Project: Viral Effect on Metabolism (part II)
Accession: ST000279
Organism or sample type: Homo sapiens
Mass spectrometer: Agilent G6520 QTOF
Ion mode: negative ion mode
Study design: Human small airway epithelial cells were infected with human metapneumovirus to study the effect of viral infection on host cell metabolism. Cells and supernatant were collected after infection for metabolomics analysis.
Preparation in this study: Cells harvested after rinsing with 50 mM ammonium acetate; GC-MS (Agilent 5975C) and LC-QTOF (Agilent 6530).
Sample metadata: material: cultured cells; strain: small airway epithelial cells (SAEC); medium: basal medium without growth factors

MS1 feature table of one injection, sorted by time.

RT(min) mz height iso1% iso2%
26.33 202.052 8.0e2 - -
26.35 168.967 1.0e3 - -
26.35 195.030 9.4e2 - -
26.35 415.870 7.9e2 - -
26.36 270.881 1.7e3 - -
26.36 198.998 1.0e3 - -
26.36 255.020 9.8e2 - -
26.38 518.847 1.8e3 - -
26.40 318.261 8.9e2 - -
26.41 475.296 9.2e2 - -
26.41 441.870 8.5e2 - -
26.41 371.866 7.8e2 - -
26.43 176.978 1.0e3 - -
26.43 354.855 8.5e2 - -
26.45 312.898 1.3e3 - -
26.45 366.886 1.0e3 - -
26.45 271.082 9.0e2 - -
26.46 432.268 1.5e3 - -
26.46 439.874 1.2e3 - -
26.48 260.918 1.6e3 - -
26.48 253.071 1.4e3 - -
26.48 339.900 8.5e2 - -
26.50 198.955 1.2e3 - -
26.50 198.995 1.2e3 - -
26.50 448.267 1.1e3 - -
26.50 374.853 8.0e2 - -
26.51 167.023 1.0e3 - -
26.51 448.990 7.9e2 - -
26.53 395.869 1.5e3 - -
26.53 434.970 1.0e3 - -
26.53 430.832 9.1e2 - -
26.53 390.966 8.7e2 - -
26.55 318.888 1.3e3 - -
26.55 781.470 1.1e3 52 -
26.55 783.440 1.1e3 - -
26.55 477.323 8.6e2 - -
26.56 259.921 2.0e3 - -
26.58 364.888 1.5e3 - -
26.61 168.963 1.3e3 - -
26.61 134.974 1.2e3 - -
